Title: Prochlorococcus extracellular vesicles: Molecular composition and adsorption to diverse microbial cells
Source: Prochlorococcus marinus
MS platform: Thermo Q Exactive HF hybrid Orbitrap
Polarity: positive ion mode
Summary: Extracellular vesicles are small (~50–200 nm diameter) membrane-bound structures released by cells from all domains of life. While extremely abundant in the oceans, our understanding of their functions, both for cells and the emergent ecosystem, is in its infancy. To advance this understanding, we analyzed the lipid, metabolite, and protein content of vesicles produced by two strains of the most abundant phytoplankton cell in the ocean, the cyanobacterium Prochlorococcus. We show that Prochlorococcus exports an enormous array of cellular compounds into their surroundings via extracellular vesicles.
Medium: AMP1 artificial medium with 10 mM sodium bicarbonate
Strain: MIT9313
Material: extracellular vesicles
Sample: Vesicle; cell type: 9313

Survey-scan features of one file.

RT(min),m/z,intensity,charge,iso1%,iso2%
23.25,117.066,1.1e5,-,-,-
23.27,386.887,5.2e5,-,-,-
23.27,856.267,4.4e5,-,-,-
23.27,782.738,3.6e5,-,-,-
23.27,761.295,3.1e5,-,-,-
23.27,292.920,2.9e5,-,-,-
23.27,840.782,2.9e5,-,-,-
23.27,730.295,1.4e5,-,-,-
23.28,224.011,4.0e5,-,-,-
23.28,94.546,2.8e5,-,-,-
23.28,762.834,1.3e5,-,-,-
23.28,561.829,1.3e5,-,-,-
23.28,664.349,9.4e4,-,-,-
23.30,102.975,4.8e5,-,-,-
23.30,803.286,4.1e5,-,-,-
23.30,816.750,1.4e5,-,-,-
23.30,840.731,1.2e5,-,-,-
23.31,510.851,5.0e5,-,-,-
23.31,825.768,3.2e5,-,-,-
23.31,422.885,2.7e5,-,-,-
23.31,697.823,1.3e5,-,-,-
23.31,878.751,1.1e5,-,-,-
23.31,109.076,1.0e5,-,-,-
23.33,792.295,4.3e5,-,-,-
23.33,739.312,4.1e5,-,-,-
23.33,849.222,3.8e5,2,93,-
23.34,871.781,3.3e5,-,-,-
23.34,712.759,2.8e5,-,-,-
23.34,798.789,2.6e5,-,-,-
23.34,847.753,1.4e5,-,-,-
23.36,834.286,4.9e5,-,-,-
23.36,129.031,3.7e5,-,-,-
23.36,598.816,2.9e5,-,-,-
23.36,836.258,2.6e5,-,-,-
23.36,623.781,2.5e5,-,-,-
23.37,726.762,4.8e5,-,-,-
23.37,492.852,4.7e5,-,-,-
23.37,572.807,4.1e5,-,-,-
23.37,838.729,3.6e5,-,-,-
23.37,796.240,3.5e5,-,-,-
23.37,293.954,2.8e5,-,-,-
23.37,722.816,2.7e5,-,-,-
23.37,776.807,2.3e5,-,-,-
23.37,356.900,1.7e5,-,-,-
23.39,209.942,5.4e5,-,-,-
23.39,740.817,4.5e5,-,-,-
23.39,845.276,4.2e5,-,-,-
23.39,794.268,4.0e5,-,-,-
23.39,712.258,3.9e5,-,-,-
23.39,360.896,3.6e5,-,-,-
23.39,628.805,3.6e5,-,-,-
23.39,554.852,3.1e5,-,-,-
23.39,887.267,3.0e5,-,-,-
23.39,781.804,3.0e5,-,-,-
23.39,792.795,2.5e5,-,-,-
23.39,579.865,2.5e5,-,-,-
23.39,644.340,1.3e5,-,-,-
23.40,754.247,3.4e5,-,-,-
23.40,708.312,3.1e5,-,-,-
23.40,606.295,2.8e5,-,-,-
23.40,149.082,1.2e5,-,-,-
23.40,111.092,1.1e5,-,-,-
23.40,788.760,1.1e5,-,-,-
23.42,682.798,3.3e5,-,-,-
23.42,743.257,2.5e5,-,-,-
23.42,871.708,2.2e5,-,-,-
23.42,810.743,1.4e5,-,-,-
23.42,337.944,1.1e5,-,-,-
23.42,163.098,1.1e5,-,-,-
23.43,355.929,4.8e5,-,-,-
23.43,783.277,3.5e5,-,-,-
23.43,462.878,3.0e5,-,-,-
23.43,660.816,2.5e5,-,-,-
23.45,699.768,5.0e5,-,-,-
23.45,583.810,4.7e5,-,-,-
23.45,838.229,4.7e5,-,-,-
23.45,647.782,3.7e5,-,-,-
23.45,803.784,2.8e5,-,-,-
23.45,292.920,2.7e5,-,-,-
23.45,659.276,2.6e5,-,-,-
23.45,655.330,1.5e5,-,-,-
23.45,664.349,1.5e5,-,-,-
23.45,606.795,1.1e5,-,-,-
23.46,616.852,4.0e5,-,-,-
23.46,528.852,2.7e5,-,-,-
23.46,871.781,1.5e5,-,-,-
23.46,114.067,1.4e5,-,-,-
23.46,128.991,1.3e5,-,-,-
23.46,539.846,1.2e5,-,-,-
23.48,700.834,3.1e5,-,-,-
23.49,717.331,5.5e5,-,-,-
23.49,770.813,4.9e5,-,-,-
23.49,527.835,2.7e5,-,-,-
23.49,820.821,1.6e5,-,-,-
23.51,874.804,5.7e5,-,-,-
23.51,750.304,5.0e5,-,-,-
23.51,603.819,4.5e5,-,-,-
23.51,355.899,3.2e5,-,-,-
23.51,677.312,1.5e5,-,-,-
23.51,840.781,1.3e5,-,-,-
23.52,421.901,5.4e5,-,-,-
23.52,678.816,4.6e5,-,-,-
23.52,679.274,3.6e5,-,-,-
23.52,876.777,2.8e5,-,-,-
23.52,887.769,2.8e5,-,-,-
23.52,889.241,1.4e5,-,-,-
23.54,781.304,5.3e5,-,-,-
23.54,766.745,4.3e5,-,-,-
23.54,422.871,3.8e5,-,-,-
23.54,364.906,3.6e5,-,-,-
23.54,849.222,3.3e5,-,-,-
23.54,867.258,3.2e5,-,-,-
23.54,712.759,2.8e5,-,-,-
23.54,189.025,2.6e5,-,-,-
23.54,878.250,2.6e5,-,-,-
23.54,633.348,2.6e5,-,-,-
23.54,868.799,1.4e5,-,-,-
23.54,132.003,1.3e5,-,-,-
23.55,706.340,3.9e5,-,-,-
23.55,249.965,3.4e5,-,-,-
23.55,292.920,2.7e5,-,-,-
23.55,856.768,1.5e5,-,-,-
23.55,785.246,1.5e5,-,-,-
23.55,129.003,1.3e5,-,-,-
23.57,623.828,4.9e5,-,-,-
23.57,276.940,3.4e5,-,-,-
23.57,814.777,2.7e5,-,-,-
23.58,700.799,3.9e5,-,-,-
23.58,250.949,2.7e5,-,-,-
23.58,860.213,2.5e5,-,-,-
23.58,682.797,1.6e5,-,-,-
23.58,762.834,1.2e5,-,-,-
23.58,701.266,1.2e5,-,-,-
23.60,532.870,5.2e5,-,-,-
23.60,836.259,4.5e5,-,-,-
23.60,210.943,4.0e5,-,-,-
23.60,594.870,3.9e5,-,-,-
23.60,598.815,3.1e5,-,-,-
23.60,704.779,3.0e5,-,-,-
23.60,744.761,2.9e5,-,-,-
23.60,460.858,2.6e5,-,-,-
23.60,668.295,1.4e5,-,-,-
23.60,399.874,1.3e5,-,-,-
23.60,152.082,1.1e5,-,-,-
23.61,315.937,4.1e5,-,-,-
23.61,847.249,3.2e5,-,-,-
23.61,765.240,2.8e5,-,-,-
23.63,583.810,5.5e5,-,-,-
23.63,865.786,4.1e5,-,-,-
23.63,581.838,3.4e5,-,-,-
23.63,416.851,1.5e5,-,-,-
23.64,554.816,5.7e5,-,-,-
23.64,876.276,4.9e5,-,-,-
23.64,827.239,4.3e5,-,-,-
23.64,647.782,4.1e5,-,-,-
23.64,706.841,3.8e5,-,-,-
23.64,444.905,3.8e5,-,-,-
23.64,792.795,3.3e5,-,-,-
23.64,638.834,3.2e5,-,-,-
23.64,828.742,2.7e5,-,-,-
23.64,824.802,2.1e5,-,-,-
23.66,359.896,4.7e5,-,-,-
23.66,896.786,4.1e5,-,-,-
23.66,722.780,3.8e5,-,-,-
23.66,470.870,3.6e5,-,-,-
23.66,814.276,3.5e5,-,-,-
23.66,356.913,3.1e5,-,-,-
23.66,763.266,2.4e5,-,-,-
23.66,867.762,1.5e5,-,-,-
23.67,638.797,5.1e5,-,-,-
23.67,616.815,4.0e5,-,-,-
23.67,816.249,3.8e5,-,-,-
23.69,360.923,4.8e5,-,-,-
23.69,196.941,4.5e5,-,-,-
23.69,761.294,3.2e5,-,-,-
23.69,678.852,3.2e5,-,-,-
23.69,796.241,2.6e5,-,-,-
23.70,675.340,3.7e5,-,-,-
23.70,730.294,2.8e5,-,-,-
23.70,772.285,2.5e5,-,-,-
23.70,784.781,2.3e5,-,-,-
23.72,601.846,5.4e5,-,-,-
23.72,697.322,3.4e5,-,-,-
23.73,510.888,4.3e5,-,-,-
23.73,623.829,4.0e5,-,-,-
23.73,462.878,2.3e5,-,-,-
23.73,499.828,1.3e5,-,-,-
23.75,794.268,2.4e5,-,-,-
23.75,752.807,2.2e5,-,-,-
23.76,128.877,1.4e5,-,-,-
23.78,772.727,3.1e5,-,-,-
23.78,270.894,2.9e5,-,-,-
23.79,825.708,3.7e5,-,-,-
23.79,660.816,2.0e5,-,-,-
23.81,90.977,5.2e5,-,-,-
23.82,780.836,5.7e5,-,-,-
23.82,803.725,5.2e5,-,-,-
23.82,594.833,4.7e5,-,-,-
23.82,575.293,4.6e5,-,-,-
23.82,843.747,4.5e5,-,-,-
23.82,896.727,2.4e5,-,-,-
23.84,812.744,4.2e5,-,-,-
23.84,532.833,4.0e5,-,-,-
23.84,717.771,3.6e5,-,-,-
23.84,716.737,3.6e5,-,-,-
23.84,190.954,2.5e5,-,-,-
23.85,671.835,5.1e5,-,-,-
23.85,686.330,3.9e5,-,-,-
23.85,613.780,3.8e5,-,-,-
23.85,840.301,2.5e5,-,-,-
23.87,862.283,4.5e5,-,-,-
23.87,893.780,3.6e5,-,-,-
23.87,820.292,3.4e5,-,-,-
23.88,686.758,5.1e5,-,-,-
23.88,863.754,4.4e5,-,-,-
23.88,728.763,3.1e5,-,-,-
23.88,886.803,2.8e5,-,-,-
23.89,129.031,2.8e5,-,-,-
23.89,122.547,2.8e5,-,-,-
23.91,684.798,5.1e5,-,-,-
23.91,853.702,3.9e5,-,-,-
23.92,874.744,5.8e5,-,-,-
23.92,761.734,5.5e5,-,-,-
23.92,860.697,3.8e5,-,-,-
23.92,645.811,3.0e5,-,-,-
23.92,211.952,2.7e5,-,-,-
23.94,170.983,4.4e5,-,-,-
23.95,739.744,5.2e5,-,-,-
23.95,315.937,3.6e5,-,-,-
23.95,82.027,3.6e5,-,-,-
23.95,675.780,3.3e5,-,-,-
23.95,750.743,3.0e5,-,-,-
23.95,145.980,2.7e5,-,-,-
23.97,129.332,5.5e5,-,-,-
23.97,821.763,5.1e5,-,-,-
23.97,731.758,4.6e5,-,-,-
23.97,737.781,4.1e5,-,-,-
23.97,891.750,3.2e5,-,-,-
23.98,757.789,5.6e5,-,-,-
23.98,790.763,4.9e5,-,-,-
23.98,666.762,4.6e5,-,-,-
23.98,809.300,4.5e5,2,108,-
23.98,767.309,4.3e5,2,67,-
23.98,695.790,3.4e5,-,-,-
23.98,673.807,3.4e5,-,-,-
23.98,807.767,3.1e5,-,-,-
24.00,838.716,4.9e5,-,-,-
24.00,796.774,3.9e5,-,-,-
24.00,675.752,3.8e5,-,-,-
24.00,357.908,3.1e5,-,-,-
24.01,715.799,5.4e5,-,-,-
24.01,885.736,4.3e5,-,-,-
24.01,896.727,3.5e5,-,-,-
24.03,640.834,5.4e5,-,-,-
24.03,840.300,4.9e5,-,-,-
24.03,867.698,3.7e5,-,-,-
24.03,712.792,3.6e5,-,-,-
24.03,831.722,3.6e5,-,-,-
24.03,886.681,3.4e5,-,-,-
24.04,856.708,5.7e5,-,-,-
24.04,651.825,4.5e5,-,-,-
24.04,801.755,4.5e5,-,-,-
24.04,316.921,4.0e5,-,-,-
24.04,662.817,3.7e5,-,-,-
24.06,880.757,4.7e5,-,-,-
24.06,694.748,4.3e5,-,-,-
24.06,847.787,3.8e5,-,-,-
24.06,632.785,2.8e5,-,-,-
24.07,610.776,5.3e5,-,-,-
24.07,706.780,4.5e5,-,-,-
24.07,805.796,4.3e5,-,-,-
24.07,610.804,4.2e5,-,-,-
24.07,727.731,4.0e5,-,-,-
24.07,743.794,3.9e5,-,-,-
24.07,829.750,2.4e5,-,-,-
24.09,792.737,5.7e5,-,-,-
24.09,442.838,4.4e5,-,-,-
24.09,894.755,3.7e5,-,-,-
24.09,809.741,3.3e5,-,-,-
24.09,95.044,2.4e5,-,-,-
24.10,874.660,4.3e5,-,-,-
24.10,122.547,3.7e5,-,-,-
24.10,188.942,2.5e5,-,-,-
24.10,293.909,2.0e5,-,-,-
24.12,270.900,5.4e5,-,-,-
24.12,768.697,5.4e5,-,-,-
24.12,520.785,5.1e5,-,-,-
24.12,666.794,4.8e5,-,-,-
24.12,790.679,4.5e5,-,-,-
24.12,602.732,3.7e5,-,-,-
24.12,202.922,3.3e5,-,-,-
24.12,830.697,3.2e5,-,-,-
24.12,160.965,3.1e5,-,-,-
24.12,250.051,3.0e5,-,-,-
24.12,834.761,2.9e5,-,-,-
24.12,230.908,2.3e5,-,-,-
24.12,388.867,2.1e5,-,-,-
24.13,498.829,5.1e5,-,-,-
24.13,746.719,4.8e5,-,-,-
24.13,252.908,4.6e5,-,-,-
24.13,678.707,4.5e5,-,-,-
24.13,656.698,4.1e5,-,-,-
24.13,348.876,3.7e5,-,-,-
24.13,704.749,3.4e5,-,-,-
24.13,762.659,3.3e5,-,-,-
24.13,766.750,3.3e5,-,-,-
24.13,808.714,3.1e5,-,-,-
24.13,828.635,2.7e5,-,-,-
24.13,286.874,2.6e5,-,-,-
24.13,119.982,2.3e5,-,-,-
24.13,880.679,2.3e5,-,-,-
24.15,700.687,5.0e5,-,-,-
24.15,536.785,4.6e5,-,-,-
24.15,536.759,4.5e5,-,-,-
24.15,682.768,4.1e5,-,-,-
24.15,802.706,4.0e5,-,-,-
24.15,740.705,3.8e5,-,-,-
24.15,514.803,3.5e5,-,-,-
24.15,738.644,3.1e5,-,-,-
24.15,762.692,3.0e5,-,-,-
24.16,864.701,5.6e5,-,-,-
24.16,550.760,5.6e5,-,-,-
24.16,634.742,5.6e5,-,-,-
24.16,526.716,5.1e5,-,-,-
24.16,488.761,4.7e5,-,-,-
24.16,87.056,4.5e5,-,-,-
24.16,346.838,4.1e5,-,-,-
24.16,406.776,4.0e5,-,-,-
24.16,446.768,3.9e5,-,-,-
24.16,594.723,3.9e5,-,-,-
24.16,734.699,3.8e5,-,-,-
24.16,566.708,3.5e5,-,-,-
24.16,614.759,3.5e5,-,-,-
24.16,632.680,3.5e5,-,-,-
24.16,476.847,3.4e5,-,-,-
24.16,572.743,2.9e5,-,-,-
24.16,676.760,2.6e5,-,-,-
24.16,782.725,2.5e5,-,-,-
24.16,384.793,2.5e5,-,-,-
24.16,698.742,2.4e5,-,-,-
24.16,694.681,2.2e5,-,-,-
24.16,94.546,2.1e5,-,-,-
24.16,484.763,2.0e5,-,-,-
24.16,490.759,1.8e5,-,-,-
24.16,716.746,1.7e5,-,-,-
24.18,506.797,4.4e5,-,-,-
24.18,712.717,4.0e5,-,-,-
24.18,512.741,3.4e5,-,-,-
24.18,460.744,3.1e5,-,-,-
24.18,164.898,3.0e5,-,-,-
24.18,246.881,2.9e5,-,-,-
24.18,618.732,2.9e5,-,-,-
24.18,492.821,2.8e5,-,-,-
24.18,818.681,2.3e5,-,-,-
24.18,616.789,2.3e5,-,-,-
24.18,376.852,2.1e5,-,-,-
24.18,84.056,2.0e5,-,-,-
24.18,86.061,2.0e5,-,-,-
24.18,554.789,1.9e5,-,-,-
24.18,186.924,1.7e5,-,-,-
24.18,440.824,1.6e5,-,-,-
24.19,368.819,4.8e5,-,-,-
24.19,256.860,3.3e5,-,-,-
24.19,340.805,2.8e5,-,-,-
24.19,716.660,2.4e5,-,-,-
24.19,552.759,2.3e5,-,-,-
24.19,532.807,2.3e5,-,-,-
24.19,138.919,2.1e5,-,-,-
24.19,544.752,1.9e5,-,-,-
24.19,492.789,1.6e5,-,-,-
24.19,141.066,1.6e5,-,-,-
24.19,115.087,1.5e5,-,-,-
24.21,528.779,5.7e5,-,-,-
24.21,218.866,5.5e5,-,-,-
24.21,466.779,5.2e5,-,-,-
24.21,300.811,5.1e5,-,-,-
24.21,446.795,4.6e5,-,-,-
24.21,360.814,4.5e5,-,-,-
24.21,606.753,4.3e5,-,-,-
24.21,592.777,4.2e5,-,-,-
24.21,628.735,3.7e5,-,-,-
24.21,456.797,3.0e5,-,-,-
24.21,578.736,2.8e5,-,-,-
24.21,420.751,2.8e5,-,-,-
24.21,562.762,2.8e5,-,-,-
24.21,348.842,2.6e5,-,-,-
24.21,470.808,2.2e5,-,-,-
24.21,262.856,2.2e5,-,-,-
24.21,422.814,2.1e5,-,-,-
24.21,432.851,2.0e5,-,-,-
24.21,530.777,1.9e5,-,-,-
24.21,548.781,1.8e5,-,-,-
24.21,632.763,1.7e5,-,-,-
24.21,314.819,1.7e5,-,-,-
24.21,386.824,1.5e5,-,-,-
24.21,462.769,1.4e5,-,-,-
24.22,512.767,5.2e5,-,-,-
24.22,326.853,4.1e5,-,-,-
24.22,364.816,3.6e5,-,-,-
24.22,364.849,3.5e5,-,-,-
